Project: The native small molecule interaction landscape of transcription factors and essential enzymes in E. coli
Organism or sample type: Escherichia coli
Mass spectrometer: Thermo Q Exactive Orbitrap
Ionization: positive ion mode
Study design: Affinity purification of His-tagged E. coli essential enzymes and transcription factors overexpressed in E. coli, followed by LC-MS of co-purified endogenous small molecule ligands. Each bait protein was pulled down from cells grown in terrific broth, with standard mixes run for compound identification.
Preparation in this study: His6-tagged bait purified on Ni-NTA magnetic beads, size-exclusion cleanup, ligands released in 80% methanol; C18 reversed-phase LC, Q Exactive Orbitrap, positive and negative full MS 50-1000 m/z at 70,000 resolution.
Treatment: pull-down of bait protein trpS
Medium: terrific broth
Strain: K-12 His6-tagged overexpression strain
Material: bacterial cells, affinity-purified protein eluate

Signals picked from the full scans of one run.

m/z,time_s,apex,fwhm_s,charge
222.086,60,1.1e6,5,-
319.135,60,1.1e6,5,-
257.098,60,7.9e5,5,-
297.211,60,7.5e5,5,-
304.026,60,7.4e5,5,-
263.109,60,5.6e5,5,-
322.037,60,5.2e5,5,-
375.161,60,5.1e5,7,-
393.172,60,4.8e5,8,-
341.117,60,4.6e5,4,-
291.140,60,3.4e5,7,-
321.151,60,3.0e5,5,-
279.080,60,3.0e5,4,-
467.209,60,2.6e5,5,-
277.125,60,2.3e5,5,-
333.151,60,2.2e5,5,-
238.245,60,1.6e5,20,-
140.104,61,1.8e7,13,1
164.929,61,6.1e6,6,-
180.096,61,4.5e6,7,1
186.911,61,4.1e6,6,-
245.099,61,1.1e6,7,-
173.078,61,8.2e5,8,-
344.019,61,6.3e5,5,-
204.922,61,5.9e5,7,-
247.114,61,5.8e5,7,-
205.103,61,5.6e5,6,-
203.088,61,5.0e5,7,-
248.084,61,4.0e5,6,-
403.176,61,3.5e5,5,-
267.080,61,3.3e5,5,-
270.893,61,3.2e5,5,-
259.115,61,3.1e5,6,-
189.073,61,3.1e5,9,-
181.130,61,2.8e5,13,-
254.898,61,1.9e5,7,-
242.283,61,1.7e5,15,-
351.060,61,1.5e5,6,-
1391.288,61,1.5e5,24,-
397.143,61,1.3e5,5,-
286.060,63,6.0e6,28,1
226.904,63,3.4e6,7,-
246.068,63,2.6e6,18,1
266.896,63,2.1e6,6,-
332.868,63,1.3e6,16,-
414.032,63,8.1e5,20,-
120.127,63,7.8e5,27,-
217.104,63,7.2e5,7,-
292.875,63,7.1e5,15,-
326.053,63,6.9e5,27,-
311.067,63,6.2e5,7,-
460.839,63,6.0e5,19,-
354.048,63,5.1e5,9,-
301.125,63,4.2e5,7,-
314.055,63,4.1e5,6,-
438.858,63,4.1e5,7,-
376.857,63,3.5e5,18,-
493.166,63,3.1e5,7,-
460.012,63,3.0e5,12,-
588.785,63,2.5e5,16,-
437.235,63,2.2e5,6,-
438.832,63,2.2e5,18,-
522.840,63,2.2e5,13,-
215.088,63,2.0e5,6,-
310.886,63,2.0e5,11,-
482.019,63,1.7e5,9,-
858.768,63,1.6e5,14,-
513.134,63,1.4e5,5,-
436.014,64,2.1e6,22,1
392.024,64,2.1e6,21,-
352.032,64,1.8e6,22,1
370.042,64,1.5e6,19,-
476.007,64,8.5e5,20,-
457.996,64,8.2e5,18,-
398.839,64,6.5e5,16,-
581.997,64,6.5e5,18,-
519.997,64,5.9e5,19,-
482.821,64,4.7e5,20,-
643.997,64,4.6e5,16,-
118.156,64,4.3e5,15,-
420.019,64,4.2e5,6,-
329.096,64,4.1e5,4,-
525.983,64,4.0e5,6,-
171.062,64,3.7e5,8,-
833.942,64,3.3e5,5,-
200.125,64,3.3e5,7,-
855.924,64,3.1e5,8,-
544.822,64,3.1e5,18,-
307.114,64,2.9e5,6,-
690.804,64,2.8e5,14,-
500.858,64,2.7e5,7,-
393.208,64,2.5e5,5,-
565.975,64,2.3e5,9,-
522.814,64,2.2e5,18,-
606.822,64,2.0e5,15,-
354.876,64,2.0e5,9,-
560.014,64,1.9e5,8,-
193.044,64,1.8e5,11,-
345.151,64,1.7e5,6,-
335.167,64,1.6e5,6,-
584.839,64,1.6e5,9,-
774.786,64,1.5e5,13,-
668.822,64,1.4e5,5,-
253.931,64,1.4e5,10,-
323.107,64,1.3e5,5,-
291.119,64,1.1e5,7,-
124.109,65,4.8e6,32,1
497.988,65,1.8e6,18,1
563.960,65,1.4e6,18,-
541.978,65,1.1e6,18,1
498.014,65,7.5e5,19,1
261.130,65,4.6e5,7,-
303.140,65,4.1e5,7,-
625.960,65,4.0e5,15,-
603.978,65,3.8e5,16,-
118.087,65,3.5e5,19,-
305.156,65,3.4e5,7,-
250.948,65,3.1e5,9,-
196.940,65,3.0e5,10,-
815.907,65,3.0e5,6,-
1370.647,65,2.7e5,10,-
731.924,65,2.5e5,12,-
682.796,65,2.4e5,8,-
700.832,65,2.3e5,10,-
330.050,65,2.0e5,15,-
235.330,65,1.9e5,7,-
1107.870,65,1.7e5,14,-
379.901,65,1.6e5,6,-
347.167,65,1.5e5,6,-
775.887,65,1.5e5,14,-
709.915,65,1.4e5,14,-
232.086,65,1.3e5,15,-
295.237,65,1.1e5,11,-
184.057,65,1.0e5,8,-
800.712,65,9.2e4,15,-
302.904,66,5.4e6,8,1
636.791,66,5.1e6,9,1
658.772,66,4.7e6,9,1
698.791,66,3.5e6,9,1
408.868,66,3.3e6,8,1
342.897,66,2.8e6,8,-
720.773,66,2.4e6,9,1
236.933,66,2.3e6,9,-
448.861,66,2.0e6,7,-
610.864,66,1.9e6,12,1
954.682,66,1.7e6,9,-
514.832,66,1.7e6,7,-
826.737,66,1.6e6,8,1
742.755,66,1.6e6,8,-
698.764,66,1.6e6,10,1
212.935,66,1.6e6,16,-
928.755,66,1.5e6,9,-
554.824,66,1.2e6,7,-
603.952,66,1.1e6,16,1
1180.702,66,1.0e6,8,1
386.886,66,9.9e5,8,-
950.737,66,8.8e5,7,-
976.663,66,8.7e5,8,-
1100.665,66,7.7e5,7,-
316.920,66,7.4e5,7,-
620.796,66,7.2e5,8,-
339.908,66,7.0e5,8,-
526.830,66,7.0e5,10,-
866.725,66,7.0e5,12,-
1056.701,66,6.7e5,7,-
870.698,66,6.6e5,10,-
492.850,66,6.2e5,7,-
1082.628,66,6.0e5,8,-
1286.666,66,5.9e5,7,-
1114.756,66,5.7e5,9,-
669.924,66,5.3e5,16,-
1228.588,66,4.8e5,7,-
356.912,66,4.8e5,8,-
448.886,66,4.7e5,7,-
1140.684,66,4.7e5,8,-
405.880,66,4.6e5,8,-
299.916,66,4.5e5,8,-
598.815,66,4.4e5,7,-
445.872,66,4.2e5,7,-
660.815,66,4.2e5,6,-
576.832,66,4.1e5,8,-
554.850,66,3.9e5,10,-
1188.592,66,3.9e5,8,-
1060.646,66,3.8e5,7,-
1224.666,66,3.8e5,5,-
1144.629,66,3.7e5,8,-
638.832,66,3.7e5,9,-
532.868,66,3.7e5,8,-
616.851,66,3.6e5,8,-
848.719,66,3.6e5,9,-
1118.701,66,3.6e5,7,-
1202.683,66,3.5e5,7,-
193.952,66,3.4e5,11,-
1294.557,66,3.4e5,6,-
994.701,66,3.3e5,7,-
722.814,66,3.2e5,6,-
1400.521,66,3.2e5,8,-
332.915,66,3.2e5,7,-
233.944,66,3.1e5,9,-
1250.591,66,3.0e5,5,-
510.887,66,2.9e5,8,-
647.942,66,2.9e5,6,-
784.815,66,2.9e5,5,-
888.708,66,2.8e5,12,-
1038.663,66,2.7e5,8,-
250.891,66,2.7e5,19,-
511.844,66,2.7e5,6,-
370.892,66,2.5e5,8,-
462.876,66,2.5e5,12,-
504.803,66,2.4e5,10,-
753.905,66,2.4e5,13,-
382.889,66,2.3e5,12,-
1169.870,66,2.3e5,12,-
704.777,66,2.1e5,6,-
726.760,66,2.1e5,6,-
866.761,66,2.1e5,9,-
631.947,66,2.0e5,10,-
280.922,66,2.0e5,13,-
190.953,66,1.9e5,12,-
844.723,66,1.8e5,7,-
476.855,66,1.7e5,5,-
566.804,66,1.7e5,16,-
660.787,66,1.6e5,10,-
372.907,66,1.6e5,7,-
356.855,66,1.5e5,13,-
144.138,66,1.5e5,19,-
568.841,66,1.4e5,7,-
837.887,66,1.4e5,15,-
810.740,66,1.3e5,7,-
334.865,66,1.0e5,12,-
818.748,66,8.6e4,8,-
235.237,67,2.7e8,24,1
128.953,67,2.2e8,19,1
234.917,67,9.0e7,14,1
274.909,67,8.6e7,14,1
340.881,67,4.6e7,13,1
168.945,67,3.6e7,19,1
380.873,67,2.9e7,12,1
446.845,67,2.0e7,10,1
318.899,67,1.7e7,13,1
402.881,67,1.3e7,13,1
486.837,67,1.2e7,10,1
424.863,67,1.2e7,12,1
552.809,67,1.1e7,10,1
486.863,67,8.0e6,12,1
208.938,67,7.5e6,14,-
296.917,67,7.4e6,16,1
570.845,67,6.8e6,10,1
314.902,67,6.8e6,13,1
508.845,67,6.1e6,9,1
464.882,67,5.9e6,12,1
632.846,67,5.5e6,10,1
548.864,67,5.3e6,12,1
530.827,67,5.3e6,9,1
380.899,67,5.2e6,12,1
252.927,67,5.2e6,12,-
526.882,67,5.0e6,12,1
654.827,67,4.8e6,9,1
592.827,67,4.6e6,10,1
592.801,67,4.5e6,9,1
676.809,67,4.4e6,8,1
716.828,67,4.2e6,9,1
614.809,67,3.9e6,10,1
420.866,67,3.4e6,12,-
800.810,67,3.1e6,9,1
354.894,67,2.8e6,12,-
358.891,67,2.6e6,10,-
884.792,67,2.4e6,9,1
782.773,67,2.4e6,9,1
764.736,67,2.3e6,8,1
1052.756,67,2.3e6,9,1
1136.738,67,2.3e6,9,1
968.774,67,2.2e6,9,1
738.810,67,2.2e6,9,1
236.235,67,2.1e6,21,-
694.846,67,2.0e6,12,1
822.791,67,1.9e6,9,1
906.773,67,1.8e6,10,1
804.757,67,1.7e6,8,1
136.112,67,1.7e6,28,1
990.756,67,1.5e6,8,1
150.127,67,1.5e6,14,1
1220.720,67,1.5e6,8,1
778.828,67,1.4e6,9,1
1074.738,67,1.3e6,9,1
760.792,67,1.2e6,10,1
1030.774,67,1.2e6,8,1
1158.720,67,1.2e6,9,1
1242.702,67,1.1e6,8,-
358.917,67,9.9e5,19,-
932.701,67,9.4e5,9,1
1012.738,67,8.7e5,8,-
1096.719,67,8.6e5,7,1
442.900,67,8.3e5,10,-
1264.684,67,7.9e5,8,-
844.773,67,7.8e5,8,-
1304.703,67,7.8e5,9,1
1326.684,67,7.7e5,8,-
910.721,67,7.2e5,7,-
398.884,67,7.1e5,9,-
862.810,67,6.5e5,10,-
946.792,67,6.1e5,10,-
1034.719,67,6.0e5,9,-
1348.667,67,5.7e5,8,-
1122.618,67,5.3e5,8,-
1016.655,67,5.2e5,9,-
1410.665,67,4.9e5,8,-
470.869,67,4.9e5,8,-
749.960,67,4.8e5,16,-
118.089,67,4.6e5,18,-
665.979,67,4.4e5,19,-
1432.646,67,4.2e5,7,-
422.884,67,3.9e5,7,-
972.719,67,3.7e5,8,-
1246.647,67,3.6e5,7,-
1388.682,67,3.2e5,9,-
1494.647,67,3.0e5,6,-
822.739,67,2.9e5,10,-
1184.646,67,2.7e5,8,-
889.745,67,2.6e5,9,-
1206.627,67,2.5e5,7,-
1454.626,67,2.5e5,6,-
628.803,67,2.4e5,13,-
1308.647,67,2.4e5,8,-
1001.905,67,2.2e5,14,-
1392.631,67,2.1e5,7,-
606.020,67,2.0e5,10,-
744.797,67,2.0e5,6,-
1023.886,67,1.7e5,9,-
868.796,67,1.7e5,7,-
1472.663,67,1.7e5,9,-
1312.591,67,1.6e5,8,-
859.869,67,1.5e5,10,-
528.848,67,1.4e5,14,-
1110.714,67,1.1e5,9,-
210.942,67,1.0e5,10,-
544.797,67,9.1e4,15,-
432.017,68,1.3e6,21,-
1078.683,68,3.7e5,7,-
771.942,68,3.6e5,15,-
248.930,68,3.3e5,16,-
290.883,68,3.0e5,16,-
400.902,68,1.8e5,8,-
1330.628,68,1.8e5,13,-
939.906,68,1.7e5,15,-
1191.853,68,1.5e5,7,-
186.221,68,1.4e5,19,-
203.243,68,1.2e5,22,-
165.136,68,1.1e5,10,-
687.960,70,4.4e5,19,-
118.157,70,4.1e5,8,-
128.992,70,3.1e5,15,-
709.943,70,2.9e5,18,-
164.143,70,2.7e5,12,-
294.872,70,2.6e5,13,-
178.158,70,2.4e5,13,-
235.334,70,2.3e5,12,-
917.925,70,1.9e5,15,-
672.767,70,1.8e5,12,-
158.153,70,1.8e5,7,-
811.960,70,1.7e5,12,-
477.010,70,1.6e5,19,-
396.847,70,1.5e5,10,-
520.999,70,8.9e4,15,-
116.143,71,1.6e6,16,-
393.028,71,2.4e5,18,-
802.814,71,1.7e5,10,-
929.758,71,1.7e5,8,-
142.966,71,1.2e5,16,-
344.019,71,1.1e5,31,-
141.102,71,1.1e5,31,-
824.796,71,1.1e5,9,-
242.218,71,8.4e4,7,-
186.109,72,3.8e6,27,1
793.924,72,2.3e5,15,-
616.813,72,1.8e5,12,-
433.020,72,1.6e5,16,-
140.959,73,2.6e5,13,-
564.964,73,1.6e5,18,-
239.088,73,1.3e5,13,-
396.816,73,1.0e5,28,-
458.999,73,9.6e4,18,-
123.091,73,9.5e4,14,-
243.228,73,8.5e4,11,-
183.185,74,4.7e5,30,-
199.216,74,2.8e5,42,-
170.177,74,1.7e5,19,-
248.911,74,1.1e5,11,-
184.888,75,3.4e5,40,-
421.869,75,1.2e5,18,-
290.852,77,2.5e5,32,-
224.881,77,2.1e5,43,-
118.089,78,2.8e5,18,-
265.131,78,1.2e5,23,-
330.845,80,1.7e5,23,-
384.011,81,8.6e4,22,-
118.090,83,1.7e5,6,-
235.336,85,1.0e5,7,-
118.158,86,1.9e5,6,-
260.063,87,1.5e5,21,-
